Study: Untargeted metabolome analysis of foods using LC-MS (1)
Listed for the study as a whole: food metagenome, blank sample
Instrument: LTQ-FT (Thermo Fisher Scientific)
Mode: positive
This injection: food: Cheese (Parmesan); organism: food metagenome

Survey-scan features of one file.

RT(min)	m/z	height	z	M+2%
25.91	748.641	1.9e5	-	-
25.91	677.015	1.8e5	-	-
25.91	561.194	1.6e5	-	-
25.91	518.457	1.2e5	-	-
25.91	1124.111	1.1e5	-	-
25.91	705.290	8.6e4	-	-
25.94	519.209	1.7e5	-	-
25.98	964.824	1.2e5	-	-
25.98	563.831	1.0e5	-	-
25.98	167.083	4.2e4	-	-
26.03	685.278	2.5e5	1	-
26.03	550.161	1.7e5	-	-
26.03	1122.352	7.3e4	-	-
26.03	394.186	5.9e4	-	-
26.03	297.180	5.8e4	-	-
26.03	611.174	4.6e4	-	-
26.08	746.286	5.4e4	-	-
26.13	561.630	4.8e4	-	-
26.13	544.295	4.8e4	-	-
26.17	612.643	1.0e5	-	-
26.17	556.361	6.9e4	-	-
26.26	353.170	6.0e4	-	-
26.31	385.196	7.9e4	-	-
26.39	521.224	7.5e4	-	-
26.39	1120.612	6.3e4	-	-
26.43	674.486	3.8e4	-	-
26.47	515.245	1.7e5	-	-
26.47	613.795	1.1e5	-	-
26.47	519.209	7.2e4	-	-
26.47	846.060	6.0e4	-	-
26.47	394.586	5.9e4	-	-
26.52	704.284	1.3e5	1	-
26.52	537.225	7.9e4	-	-
26.52	382.195	6.7e4	-	-
26.52	716.234	4.6e4	-	-
26.57	450.270	7.5e4	-	-
26.57	318.201	6.0e4	-	-
26.74	403.153	3.2e4	-	-
26.74	481.130	2.6e4	-	-
26.74	557.368	2.6e4	-	-
26.83	679.349	7.8e4	1	-
26.83	449.202	3.6e4	-	-
26.83	354.201	1.7e4	-	-
26.88	328.138	1.2e5	1	-
26.88	750.200	3.6e4	-	-
26.88	397.105	2.5e4	-	-
26.91	295.128	3.5e4	-	-
26.95	577.299	1.8e4	-	-
27.00	410.191	6.4e4	-	-
27.00	327.166	3.1e4	-	-
27.06	394.580	1.6e4	-	-
27.12	233.149	1.9e4	-	-
27.19	539.207	2.8e5	1	6
27.19	561.189	1.7e5	1	-
27.19	360.212	5.3e4	-	-
27.19	577.162	1.8e4	-	-
27.26	757.335	1.5e4	-	-
27.31	787.275	2.2e4	-	-
27.41	787.283	2.4e4	-	-
27.47	219.134	4.1e4	-	-
27.47	815.306	1.7e4	-	-
27.53	738.300	6.2e4	-	-
27.53	247.111	3.0e4	-	-
27.53	760.285	2.8e4	-	-
27.53	444.244	1.8e4	-	-
27.58	311.123	4.9e4	-	-
27.64	537.219	2.9e4	-	-
27.64	576.268	1.9e4	-	-
27.68	339.166	1.3e5	1	-
27.68	473.203	4.2e4	-	-
27.68	445.227	2.1e4	-	-
27.68	350.174	1.8e4	-	-
27.73	791.352	3.2e4	-	-
27.76	565.260	4.0e4	-	-
27.76	699.294	2.8e4	-	-
27.76	246.144	2.0e4	-	-
27.76	633.269	1.9e4	-	-
27.80	344.181	1.8e4	-	-
27.80	508.288	1.8e4	-	-
27.83	414.186	6.9e4	1	-
27.83	814.304	5.1e4	-	-
27.83	342.165	3.8e4	-	-
27.83	694.298	2.2e4	-	-
27.83	436.168	1.8e4	-	-
27.83	570.276	1.7e4	-	-
27.88	227.102	2.8e5	1	-
27.88	618.276	2.5e5	1	8
27.88	358.197	2.3e5	1	-
27.88	717.247	2.1e5	1	13
27.88	475.179	2.1e5	1	-
27.88	713.329	1.1e5	1	-
27.88	568.260	5.5e4	1	-
27.88	346.208	5.4e4	-	-
27.88	681.346	4.5e4	1	-
27.88	472.239	2.9e4	-	-
27.88	268.129	2.7e4	-	-
27.88	332.704	2.2e4	-	-
27.88	967.420	1.9e4	-	-
27.88	353.169	1.7e4	-	-
27.88	572.298	1.7e4	-	-
27.93	701.273	7.5e5	1	9
27.93	453.197	6.7e5	1	4
27.93	392.181	3.9e5	1	3
27.93	696.318	2.7e5	1	16
27.93	584.291	1.5e5	1	-
27.93	927.368	1.4e5	1	12
27.93	713.331	1.2e5	1	-
27.93	491.153	5.9e4	1	-
27.93	844.369	5.3e4	1	-
27.93	683.358	3.1e4	-	-
27.93	370.160	2.6e4	-	-
27.93	810.388	2.6e4	-	-
27.93	748.637	2.0e4	-	-
27.93	249.084	1.6e4	-	-
28.00	487.239	1.9e5	1	-
28.00	446.212	7.8e4	1	-
28.00	668.361	5.9e4	1	-
28.00	694.289	3.7e4	-	-
28.00	738.367	3.6e4	-	-
28.00	556.261	3.4e4	-	-
28.00	382.197	2.1e4	-	-
28.00	815.315	2.0e4	-	-
28.06	442.265	4.6e5	1	3
28.06	261.144	1.8e5	1	-
28.06	496.239	1.1e5	1	-
28.06	722.333	9.2e4	-	-
28.06	220.118	6.2e4	-	-
28.06	455.249	5.0e4	-	-
28.06	894.450	3.5e4	-	-
28.06	486.254	3.0e4	-	-
28.06	457.265	2.0e4	-	-
28.06	473.227	1.9e4	-	-
28.13	468.194	5.0e4	-	-
28.13	561.193	3.9e4	-	-
28.13	449.202	3.8e4	-	-
28.13	675.296	3.8e4	-	-
28.13	787.283	3.2e4	-	-
28.13	670.300	2.8e4	-	-
28.13	464.245	2.6e4	-	-
28.13	385.196	2.3e4	-	-
28.13	560.317	2.0e4	-	-
28.19	270.144	4.7e5	1	-
28.19	539.207	2.4e5	1	-
28.19	704.284	5.6e4	1	-
28.19	799.341	3.9e4	-	-
28.19	521.196	2.0e4	-	-
28.23	223.107	3.7e4	-	-
28.23	808.339	3.6e4	-	-
28.23	731.323	3.3e4	-	-
28.23	247.128	2.9e4	-	-
28.29	505.228	8.0e4	1	-
28.29	260.160	4.6e4	-	-
28.29	202.143	3.8e4	-	-
28.29	579.312	2.8e4	-	-
28.29	817.332	2.4e4	-	-
28.29	290.159	1.9e4	-	-
28.29	543.276	1.9e4	-	-
28.36	324.206	2.4e4	-	-
28.36	1124.098	1.9e4	-	-
28.46	279.133	4.0e5	1	-
28.46	557.260	8.5e4	1	-
28.46	276.170	2.2e4	-	-
28.52	407.264	4.7e4	-	-
28.52	464.213	4.3e4	-	-
28.52	508.250	2.3e4	-	-
28.52	365.169	2.2e4	-	-
28.52	331.185	1.7e4	-	-
28.52	539.273	1.7e4	-	-
28.52	1127.635	1.6e4	-	-
28.58	738.296	3.6e4	-	-
28.58	559.274	1.8e4	-	-
28.58	221.092	1.7e4	-	-
28.65	249.126	4.3e4	-	-
28.65	228.149	2.4e4	-	-
28.72	346.208	1.2e5	1	-
28.72	281.149	7.9e4	1	-
28.72	493.195	7.4e4	1	-
28.72	357.212	2.5e4	-	-
28.79	378.179	3.2e4	-	-
28.79	382.197	2.8e4	-	-
28.79	232.027	1.6e4	-	-
28.92	233.149	4.6e4	-	-
28.92	203.139	3.3e4	-	-
28.92	189.123	2.8e4	-	-
28.98	706.341	4.5e4	-	-
29.03	217.154	3.0e4	-	-
29.03	787.848	3.0e4	2	-
29.22	651.407	3.2e4	-	-
29.29	352.208	7.7e5	2	-
29.29	703.407	5.6e5	1	-
29.29	634.354	3.6e5	-	-
29.29	317.681	3.1e5	2	-
29.29	261.180	2.8e5	1	-
29.29	444.244	2.5e5	1	-
29.29	326.207	2.1e5	1	-
29.29	332.217	1.7e5	1	-
29.29	489.255	9.4e4	1	-
29.29	466.226	3.3e4	-	-
29.29	586.382	2.0e4	-	-
29.29	750.201	1.8e4	-	-
29.35	476.258	1.9e4	-	-
29.35	297.108	1.7e4	-	-
29.43	541.284	1.8e4	-	-
29.49	558.287	1.0e5	-	-
29.49	474.254	5.5e4	-	-
29.49	232.154	2.8e4	-	-
29.49	967.410	1.9e4	-	-
29.56	360.686	4.7e4	-	-
29.56	378.180	3.4e4	-	-
29.56	720.364	3.0e4	-	-
29.56	843.090	2.7e4	-	-
29.62	634.319	2.3e5	1	-
29.62	317.664	2.2e5	2	-
29.62	301.678	6.1e4	-	-
29.62	446.248	1.7e4	-	-
29.68	428.250	1.1e5	1	-
29.68	602.349	1.0e5	-	-
29.68	444.231	3.6e4	-	-
29.75	231.170	2.1e5	1	-
29.75	539.205	5.5e4	1	-
29.75	459.317	5.4e4	-	-
29.75	448.181	3.2e4	-	-
29.75	554.353	3.0e4	-	-
29.75	561.190	2.2e4	-	-
29.75	799.342	2.2e4	-	-
29.75	476.223	2.1e4	-	-
29.81	229.154	2.9e5	1	-
29.81	457.300	4.1e4	-	-
29.81	247.128	2.6e4	-	-
29.81	243.134	2.3e4	-	-
29.87	261.144	6.9e5	1	1
29.87	496.239	1.3e5	1	-
29.87	521.281	7.2e4	-	-
29.87	449.211	2.9e4	-	-
29.87	304.165	1.9e4	-	-
29.87	270.192	1.7e4	-	-
29.93	318.202	2.6e4	-	-
29.93	1120.603	1.6e4	-	-
30.00	200.092	1.8e4	-	-
30.06	428.236	2.0e4	-	-
30.13	261.180	4.8e5	1	-
30.20	423.223	3.5e4	-	-
30.20	642.302	2.8e4	2	-
30.20	540.337	2.3e4	-	-
30.20	1124.101	1.8e4	-	-
30.26	312.191	9.5e4	1	-
30.26	285.134	2.8e4	-	-
30.26	379.710	1.8e4	-	-
30.33	414.234	2.6e5	1	-
30.33	304.176	3.5e4	-	-
30.33	436.216	3.3e4	-	-
30.33	1059.396	3.1e4	-	-
30.33	530.202	2.0e4	-	-
30.39	336.197	8.2e4	2	-
30.39	456.316	6.6e4	-	-
30.39	461.259	2.5e4	-	-
30.45	671.385	1.3e5	1	-
30.45	346.196	2.2e4	-	-
30.52	552.264	4.7e4	-	-
30.52	375.186	4.2e4	-	-
30.52	713.417	2.9e4	1	-
30.52	311.123	2.2e4	-	-
30.52	281.099	2.1e4	-	-
30.59	289.186	6.7e4	1	-
30.59	357.212	2.5e4	-	-
30.66	589.364	4.6e4	1	-
30.66	244.129	2.1e4	-	-
30.72	814.305	1.4e5	1	-
30.72	407.657	3.5e4	-	-
30.72	444.232	3.0e4	-	-
30.72	381.165	2.2e4	-	-
30.72	453.147	2.0e4	-	-
30.76	295.186	4.4e4	2	-
30.76	698.764	2.9e4	-	-
30.76	216.086	2.3e4	-	-
30.81	389.202	4.6e4	-	-
30.87	352.186	1.5e5	1	-
30.87	451.265	7.3e4	-	-
30.87	335.214	5.2e4	3	-
30.87	502.316	2.9e4	-	-
30.87	362.191	2.2e4	-	-
30.93	427.254	3.1e4	-	-
30.93	446.249	2.0e4	-	-
30.93	348.176	2.0e4	-	-
30.93	517.715	1.8e4	-	-
30.93	294.145	1.7e4	-	-
30.99	222.112	4.2e4	-	-
30.99	386.228	2.1e4	-	-
30.99	313.121	1.9e4	-	-
31.05	261.144	1.7e5	1	9
31.05	610.565	1.6e4	-	-
31.12	228.139	8.6e4	-	-
31.12	967.415	3.2e4	-	-
31.12	747.088	3.0e4	-	-
31.12	959.682	2.7e4	-	-
31.12	1120.628	2.4e4	-	-
31.18	231.170	3.5e5	1	-
31.18	386.718	1.1e5	-	-
31.18	772.430	6.5e4	-	-
31.18	613.777	3.7e4	-	-
31.18	516.973	2.7e4	-	-
31.18	519.211	2.4e4	-	-
31.18	207.112	2.4e4	-	-
31.18	210.160	2.2e4	-	-
31.18	561.196	2.1e4	-	-
31.18	563.830	1.7e4	-	-
31.24	787.847	1.7e5	2	-
31.24	459.317	8.1e4	-	-
31.24	302.171	4.4e4	-	-
31.31	229.154	5.4e5	1	-
31.31	457.300	9.1e4	1	-
31.31	515.328	4.5e4	-	-
31.37	543.276	2.7e5	1	-
31.37	992.501	7.5e4	-	-
31.37	390.185	3.4e4	-	-
31.37	639.405	2.9e4	-	-
31.37	619.431	2.1e4	-	-
31.44	571.307	1.8e5	1	-
31.44	253.118	5.4e4	-	-
31.44	391.283	2.6e4	-	-
31.44	286.176	2.5e4	-	-
31.44	442.735	1.9e4	-	-
31.50	424.765	1.6e5	2	-
31.50	382.196	1.2e5	-	-
31.50	487.276	4.8e4	-	-
31.50	295.492	1.8e4	-	-
31.57	289.186	5.1e5	1	-
31.57	424.207	8.9e4	1	-
31.57	484.286	4.3e4	-	-
31.57	314.207	3.0e4	-	-
31.57	964.820	2.3e4	-	-
31.57	567.536	2.0e4	-	-
31.63	481.755	4.3e5	-	-
31.63	253.652	3.3e4	-	-
31.70	341.181	1.3e5	-	-
31.70	280.128	4.7e4	-	-
31.70	461.332	4.3e4	-	-
31.70	506.295	3.1e4	-	-
31.70	267.133	2.2e4	-	-
31.77	514.288	1.8e4	-	-
31.83	330.213	3.9e4	-	-
31.83	669.292	2.3e4	-	-
31.83	367.149	2.3e4	-	-
31.83	390.221	1.8e4	-	-
31.89	352.186	8.4e5	1	2
31.89	642.302	1.4e5	2	-
31.89	612.322	6.4e4	-	-
31.89	294.144	5.9e4	-	-
31.89	376.171	2.7e4	-	-
31.89	237.123	2.6e4	-	-
31.96	461.169	5.8e4	-	-
31.96	580.296	4.0e4	-	-
31.96	721.300	2.7e4	-	-
31.96	252.123	2.6e4	-	-
32.02	411.259	2.2e5	1	-
32.02	263.142	8.2e4	-	-
32.02	497.270	6.8e4	1	-
32.02	742.465	3.0e4	-	-
32.02	756.402	3.0e4	-	-
32.02	346.196	2.6e4	-	-
32.09	378.705	9.7e4	2	-
32.09	482.248	5.7e4	2	-
32.09	229.118	5.2e4	-	-
32.09	318.165	2.6e4	-	-
32.16	223.107	4.9e4	-	-
32.16	772.551	4.1e4	-	-
32.16	926.260	4.0e4	-	-
32.16	251.139	2.8e4	-	-
32.16	486.257	2.4e4	-	-
32.23	341.181	3.7e5	1	-
32.23	357.213	2.9e5	2	-
32.23	771.885	1.5e5	-	-
32.23	771.718	1.1e5	3	-
32.23	390.186	1.1e5	-	-
32.23	772.218	1.0e5	-	-
32.23	728.353	7.7e4	-	-
32.23	661.758	4.8e4	-	-
32.23	771.548	4.2e4	-	-
32.23	522.256	4.0e4	-	-
32.23	925.863	3.8e4	-	-
32.23	615.352	3.5e4	-	-
32.23	661.902	3.3e4	-	-
32.23	661.616	2.8e4	-	-
32.23	926.460	2.7e4	-	-
32.23	926.664	2.6e4	-	-
32.29	713.417	5.7e5	1	-
32.29	926.062	4.9e4	-	-
32.29	651.580	3.2e4	-	-
32.36	289.186	7.7e5	1	-
32.36	295.186	7.2e5	2	-
32.36	261.144	6.0e5	1	-
32.36	651.378	4.0e4	-	-
32.36	542.981	3.8e4	-	-
32.36	612.644	3.8e4	-	-
32.36	521.281	3.6e4	-	-
32.36	651.774	3.3e4	-	-
32.36	964.822	2.9e4	-	-
32.36	460.342	2.1e4	-	-
32.42	424.207	3.2e5	1	-
32.42	758.412	2.3e5	-	-
